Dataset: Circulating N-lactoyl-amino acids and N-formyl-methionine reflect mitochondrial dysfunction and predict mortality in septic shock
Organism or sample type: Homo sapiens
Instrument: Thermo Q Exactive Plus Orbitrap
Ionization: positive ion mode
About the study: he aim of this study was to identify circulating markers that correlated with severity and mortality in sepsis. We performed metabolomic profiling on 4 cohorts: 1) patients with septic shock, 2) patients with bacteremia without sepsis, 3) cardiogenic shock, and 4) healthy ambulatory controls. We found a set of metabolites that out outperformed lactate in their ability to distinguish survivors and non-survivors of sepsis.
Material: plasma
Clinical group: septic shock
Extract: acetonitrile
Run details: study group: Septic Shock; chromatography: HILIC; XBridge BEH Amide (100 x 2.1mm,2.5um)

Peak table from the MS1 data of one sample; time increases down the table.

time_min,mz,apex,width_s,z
5.80,532.025,1.1e6,5,-
5.80,448.015,9.6e5,6,-
5.80,530.018,7.8e5,6,-
5.80,694.987,6.9e5,8,-
5.80,614.028,5.8e5,6,-
5.80,612.020,5.1e5,5,-
5.80,776.990,5.0e5,7,-
5.80,555.985,4.9e5,5,-
5.80,694.023,4.7e5,5,-
5.80,657.979,4.6e5,8,-
5.80,587.957,4.0e5,14,-
5.80,635.982,3.5e5,5,-
5.80,799.986,3.1e5,6,-
5.80,698.981,2.9e5,13,-
5.80,669.960,2.8e5,16,-
5.80,858.993,2.7e5,8,-
5.80,301.035,2.2e5,7,-
5.80,858.030,1.7e5,7,-
5.80,415.958,1.7e5,8,-
5.80,547.476,1.5e5,5,-
5.80,564.909,1.5e5,7,-
5.81,796.958,1.0e6,17,1
5.81,485.986,9.2e5,15,-
5.81,418.988,9.1e5,18,-
5.81,732.497,8.7e5,6,2
5.81,172.980,6.8e5,31,-
5.81,500.991,6.6e5,14,-
5.81,802.018,6.2e5,10,-
5.81,896.002,5.3e5,7,-
5.81,575.976,5.1e5,7,-
5.81,546.955,4.8e5,10,-
5.81,244.954,4.5e5,26,-
5.81,710.961,4.1e5,7,-
5.81,517.990,3.3e5,29,-
5.81,616.977,3.2e5,9,-
5.81,664.997,3.1e5,10,-
5.81,681.941,3.0e5,5,-
5.81,810.916,2.9e5,6,-
5.81,978.002,2.9e5,6,-
5.81,850.441,2.8e5,5,-
5.81,278.944,2.7e5,30,-
5.81,786.984,2.6e5,6,-
5.81,792.963,2.5e5,7,-
5.81,439.160,1.9e5,5,-
5.81,296.060,1.5e5,14,-
5.83,813.998,1.2e6,11,-
5.83,609.492,1.1e6,11,2
5.83,837.960,9.4e5,17,-
5.83,691.496,9.0e5,11,2
5.83,621.473,8.3e5,15,-
5.83,878.961,7.9e5,11,-
5.83,75.444,7.7e5,11,-
5.83,90.977,7.4e5,33,-
5.83,720.016,7.2e5,6,-
5.83,336.986,7.2e5,30,-
5.83,744.477,6.4e5,9,2
5.83,785.478,6.1e5,10,-
5.83,773.499,5.8e5,8,-
5.83,937.003,5.1e5,7,-
5.83,84.556,4.3e5,6,-
5.83,814.500,4.2e5,8,-
5.83,638.011,4.2e5,14,-
5.83,78.107,4.1e5,7,-
5.83,884.020,4.0e5,8,-
5.83,908.482,3.7e5,13,-
5.83,855.501,3.7e5,10,-
5.83,989.983,3.6e5,7,2
5.83,87.218,2.8e5,10,-
5.83,292.976,2.7e5,23,-
5.83,761.518,2.7e5,10,-
5.83,93.667,2.5e5,10,-
5.83,554.999,2.4e5,16,-
5.83,532.980,2.1e5,6,-
5.83,747.001,2.0e5,8,-
5.83,361.020,1.8e5,9,-
5.83,780.984,1.8e5,7,-
5.83,882.954,1.6e5,6,-
5.85,365.105,9.8e5,6,-
5.85,855.000,9.6e5,8,-
5.85,907.982,7.3e5,11,-
5.85,919.963,6.5e5,11,-
5.85,826.480,5.7e5,13,-
5.85,104.980,4.7e5,13,-
5.85,949.485,4.6e5,7,2
5.85,867.481,4.5e5,7,-
5.85,105.004,4.4e5,15,-
5.85,679.514,4.4e5,7,-
5.85,879.462,4.0e5,13,-
5.85,896.502,2.3e5,11,-
5.85,973.446,2.1e5,5,-
5.85,186.967,2.1e5,28,-
5.85,187.023,2.1e5,20,-
5.85,474.000,2.1e5,20,-
5.85,108.249,1.8e5,10,-
5.85,688.958,1.7e5,9,-
5.87,333.139,9.2e5,7,-
5.87,251.983,3.8e5,30,-
5.87,268.971,3.4e5,30,-
5.87,662.975,2.7e5,13,-
5.87,299.010,1.8e5,28,-
5.89,499.989,4.9e5,6,-
5.89,734.016,4.1e5,5,-
5.89,105.029,3.9e5,17,-
5.89,269.148,2.9e5,9,-
5.89,436.012,2.8e5,14,-
5.89,486.487,2.2e5,11,-
5.89,354.009,2.1e5,11,-
5.89,308.990,2.1e5,28,-
5.89,80.948,1.5e5,9,-
5.89,145.988,1.3e5,10,-
5.91,707.019,1.1e6,6,-
5.91,625.016,1.1e6,7,-
5.91,570.012,1.0e6,6,-
5.91,543.013,1.0e6,6,-
5.91,765.062,9.7e5,7,-
5.91,441.094,8.7e5,5,-
5.91,611.013,8.3e5,5,-
5.91,207.014,7.7e5,7,-
5.91,540.991,7.1e5,6,-
5.91,581.992,6.9e5,5,1
5.91,789.022,6.5e5,6,-
5.91,529.010,6.3e5,5,-
5.91,459.031,6.0e5,6,-
5.91,693.016,5.9e5,5,-
5.91,652.014,5.8e5,6,-
5.91,847.064,5.8e5,7,-
5.91,687.103,5.5e5,5,-
5.91,371.020,5.4e5,6,-
5.91,663.995,5.3e5,7,-
5.91,605.100,5.3e5,5,-
5.91,377.028,5.2e5,6,-
5.91,871.025,5.1e5,5,-
5.91,745.997,5.1e5,5,-
5.91,704.999,4.9e5,5,-
5.91,552.971,4.9e5,6,-
5.91,622.996,4.5e5,6,-
5.91,253.015,4.4e5,6,-
5.91,929.066,4.3e5,8,-
5.91,511.970,4.0e5,5,-
5.91,593.972,3.9e5,6,-
5.91,541.033,3.9e5,6,-
5.91,634.975,3.8e5,5,-
5.91,135.003,3.5e5,33,-
5.91,961.465,3.1e5,14,-
5.91,828.001,3.0e5,7,-
5.91,400.989,2.7e5,5,-
5.91,716.978,2.6e5,6,-
5.91,84.556,2.6e5,8,-
5.91,498.969,2.5e5,7,-
5.91,128.946,2.4e5,28,-
5.91,839.981,2.3e5,5,-
5.91,891.443,2.2e5,13,-
5.91,868.995,2.1e5,8,-
5.93,775.017,2.4e5,6,-
5.93,564.995,2.1e5,5,-
5.93,646.998,2.1e5,6,-
5.93,360.946,2.0e5,30,-
5.93,87.749,1.9e5,29,-
5.95,282.043,9.7e5,9,-
5.95,364.046,8.6e5,9,-
5.95,128.948,8.4e5,16,-
5.95,187.002,7.9e5,28,-
5.95,110.071,6.4e5,10,-
5.95,187.006,5.5e5,32,-
5.95,528.053,4.3e5,7,-
5.95,446.049,4.0e5,9,-
5.95,610.055,3.9e5,6,-
5.95,269.026,3.7e5,22,-
5.95,268.967,3.0e5,14,-
5.95,263.137,2.8e5,12,-
5.95,187.012,2.3e5,9,-
5.95,510.950,1.8e5,8,-
5.95,633.955,1.6e5,11,-
5.97,340.991,6.9e5,5,-
5.97,232.017,4.5e5,6,-
5.97,241.154,3.9e5,7,-
5.97,645.040,3.5e5,5,-
5.97,217.155,3.3e5,6,-
5.97,304.026,2.6e5,9,-
5.97,504.997,2.4e5,6,-
5.99,235.027,1.1e6,8,-
5.99,109.060,9.7e5,8,-
5.99,314.020,7.4e5,7,-
5.99,399.032,7.1e5,7,-
5.99,481.035,5.5e5,7,-
5.99,257.009,5.4e5,6,-
5.99,563.038,5.1e5,7,-
5.99,104.981,4.1e5,29,-
5.99,422.994,3.6e5,6,-
5.99,469.447,2.9e5,24,-
5.99,169.980,2.5e5,31,-
5.99,592.953,2.2e5,7,-
5.99,524.953,2.1e5,20,-
5.99,587.000,2.1e5,5,-
5.99,726.986,1.4e5,6,-
6.01,155.043,9.5e5,8,-
6.01,133.061,8.6e5,7,-
6.01,341.031,7.8e5,7,-
6.01,423.033,4.2e5,6,-
6.01,197.065,3.6e5,5,-
6.01,587.039,3.1e5,6,-
6.01,446.995,2.5e5,5,-
6.01,175.083,2.3e5,6,-
6.01,199.006,2.3e5,8,-
6.01,337.981,2.0e5,5,-
6.01,973.948,1.9e5,16,-
6.01,493.409,1.7e5,17,-
6.03,109.026,8.0e5,6,-
6.03,414.108,7.4e5,6,-
6.03,259.028,6.7e5,8,-
6.03,332.106,5.4e5,6,-
6.03,280.092,5.1e5,6,-
6.03,184.073,4.3e5,6,-
6.03,505.036,3.0e5,7,-
6.03,281.009,2.9e5,6,-
6.03,496.112,2.6e5,5,-
6.03,926.883,2.5e5,16,-
6.03,824.969,2.1e5,26,-
6.03,364.992,2.0e5,8,-
6.03,83.060,1.7e5,13,-
6.04,321.017,7.8e5,6,-
6.04,261.046,6.3e5,6,-
6.04,217.082,5.6e5,5,-
6.04,403.020,3.0e5,7,-
6.04,938.863,2.1e5,15,-
6.06,128.949,8.1e5,24,-
6.06,616.413,2.3e5,17,-
6.06,178.009,1.7e5,16,-
6.06,391.997,1.7e5,17,-
6.06,520.944,1.6e5,15,-
6.06,282.977,1.6e5,6,-
6.06,260.996,1.4e5,6,-
6.08,463.886,3.0e5,6,-
6.08,253.999,2.8e5,9,-
6.08,897.863,2.2e5,8,-
6.08,200.975,2.2e5,9,-
6.08,129.001,1.9e5,20,-
6.08,557.870,1.9e5,8,-
6.08,610.852,1.8e5,8,-
6.08,296.918,1.6e5,8,-
6.08,93.065,1.1e5,9,-
6.10,192.024,1.1e6,7,-
6.10,214.006,1.0e6,6,-
6.10,668.894,9.7e5,17,-
6.10,128.957,9.7e5,31,-
6.10,148.060,9.1e5,5,-
6.10,492.907,8.5e5,18,-
6.10,466.076,6.5e5,6,-
6.10,548.079,6.1e5,7,-
6.10,296.009,5.6e5,5,-
6.10,170.092,5.0e5,7,-
6.10,408.034,4.5e5,5,-
6.10,630.081,4.4e5,8,-
6.10,627.892,3.9e5,18,-
6.10,545.889,3.4e5,18,-
6.10,439.925,3.0e5,18,-
6.10,712.084,2.4e5,6,-
6.10,199.991,1.6e5,14,-
6.10,128.970,1.5e5,20,-
6.10,208.939,1.5e5,9,-
6.10,102.055,1.4e5,10,-
6.10,378.062,1.2e5,7,-
6.12,520.919,6.7e5,22,-
6.12,738.916,6.7e5,22,-
6.12,251.111,5.7e5,6,-
6.12,229.129,4.4e5,6,-
6.12,709.895,4.0e5,16,-
6.12,355.096,3.6e5,5,-
6.12,273.093,3.5e5,6,-
6.12,598.871,3.3e5,13,-
6.12,844.880,3.0e5,16,-
6.12,387.087,2.8e5,10,-
6.12,212.972,2.5e5,31,-
6.12,437.099,2.2e5,5,-
6.12,123.042,2.1e5,6,-
6.12,528.849,1.9e5,6,-
6.12,469.090,1.8e5,8,-
6.12,730.893,1.7e5,13,-
6.12,211.960,1.6e5,14,-
6.14,697.915,8.2e5,21,-
6.14,615.912,7.8e5,18,-
6.14,791.898,5.8e5,14,-
6.14,447.108,5.2e5,7,-
6.14,460.924,4.4e5,24,-
6.14,721.875,4.3e5,9,-
6.14,451.906,3.6e5,21,-
6.14,360.150,3.5e5,8,-
6.14,967.885,3.5e5,9,-
6.14,873.901,3.4e5,13,2
6.14,856.862,2.9e5,12,-
6.14,996.906,2.9e5,16,-
6.14,428.124,2.8e5,5,-
6.14,885.881,2.7e5,15,-
6.14,269.031,2.3e5,16,-
6.14,346.121,2.1e5,5,-
6.14,604.933,1.6e5,13,-
6.14,136.021,1.2e5,8,-
6.16,482.906,2.7e5,17,-
6.16,862.421,2.7e5,13,-
6.16,623.953,2.0e5,18,-
6.16,481.915,1.8e5,15,-
6.16,317.924,1.8e5,18,-
6.16,80.948,1.6e5,17,-
6.16,751.398,1.5e5,10,2
6.16,788.934,1.3e5,12,-
6.16,710.396,1.3e5,13,-
6.18,832.900,1.1e6,18,-
6.18,750.896,9.5e5,18,1
6.18,498.469,9.0e5,9,-
6.18,270.977,7.5e5,31,-
6.18,943.924,4.3e5,13,-
6.18,292.976,3.7e5,12,-
6.18,542.927,3.7e5,20,-
6.18,624.930,3.6e5,14,-
6.18,920.464,3.4e5,7,-
6.18,955.903,3.4e5,8,2
6.18,937.002,3.1e5,5,-
6.18,821.420,2.6e5,16,-
6.18,698.416,2.6e5,18,-
6.18,867.481,2.4e5,8,-
6.18,575.412,2.2e5,12,-
6.18,427.944,2.0e5,9,-
6.18,606.955,1.7e5,12,-
6.18,434.984,1.6e5,13,-
6.18,952.941,1.6e5,8,-
6.18,187.014,1.6e5,13,-
6.18,792.398,1.5e5,13,-
6.18,80.769,1.4e5,5,-
6.18,626.883,1.2e5,15,-
6.18,190.003,1.2e5,8,-
6.18,253.974,1.2e5,7,-
6.20,849.940,9.1e5,8,-
6.20,621.473,8.0e5,8,-
6.20,704.953,7.8e5,14,1
6.20,650.494,7.6e5,7,2
6.20,228.022,7.3e5,31,-
6.20,779.917,7.3e5,17,-
6.20,551.451,6.9e5,9,2
6.20,861.921,6.6e5,9,-
6.20,518.966,6.4e5,30,-
6.20,902.922,6.4e5,9,-
6.20,855.000,6.3e5,5,-
6.20,592.452,6.2e5,9,2
6.20,813.998,6.1e5,6,2
6.20,744.477,6.1e5,6,-
6.20,785.479,5.8e5,6,-
6.20,510.449,5.6e5,14,2
6.20,797.459,5.3e5,7,2
6.20,960.964,5.1e5,7,-
6.20,838.462,4.9e5,6,-
6.20,645.434,4.5e5,8,-
6.20,268.851,4.5e5,28,-
6.20,720.014,4.2e5,6,-
6.20,984.926,4.0e5,14,-
6.20,809.440,3.7e5,14,-
6.20,932.446,3.6e5,5,-
6.20,780.418,3.3e5,17,-
6.20,704.979,3.3e5,7,-
6.20,657.414,3.0e5,16,-
6.20,662.974,2.9e5,8,-
6.20,515.047,2.8e5,9,-
6.20,766.927,2.5e5,15,-
6.20,486.488,2.4e5,12,-
6.20,944.424,2.2e5,25,-
6.20,706.932,2.1e5,23,-
6.20,198.048,2.0e5,7,-
6.20,546.955,2.0e5,7,-
6.20,833.401,1.7e5,12,-
6.20,518.015,1.7e5,6,-
6.20,71.657,1.6e5,16,-
6.22,580.472,1.1e6,7,2
6.22,825.979,1.1e6,7,-
6.22,837.960,1.1e6,8,-
6.22,662.474,8.9e5,8,-
6.22,633.453,8.8e5,8,-
6.22,972.944,8.4e5,29,-
6.22,772.997,8.3e5,6,2
6.22,660.964,8.2e5,29,-
6.22,87.977,8.2e5,32,-
6.22,128.950,8.0e5,12,-
6.22,820.920,7.5e5,13,-
6.22,674.455,7.3e5,7,-
6.22,919.962,7.3e5,6,-
6.22,691.495,7.1e5,7,-
6.22,703.475,6.8e5,7,-
6.22,756.458,6.8e5,6,-
6.22,931.942,6.4e5,7,1
6.22,715.457,6.0e5,9,2
6.22,786.954,5.8e5,9,-
6.22,75.444,5.7e5,7,-
6.22,742.967,4.8e5,16,-
6.22,604.433,4.8e5,7,-
6.22,104.999,4.7e5,12,-
6.22,728.914,4.7e5,17,-
6.22,802.017,4.3e5,5,-
6.22,272.006,4.2e5,8,-
6.22,78.107,4.2e5,8,-
6.22,727.437,4.0e5,17,2
6.22,522.430,3.9e5,16,-
6.22,768.438,3.9e5,26,-
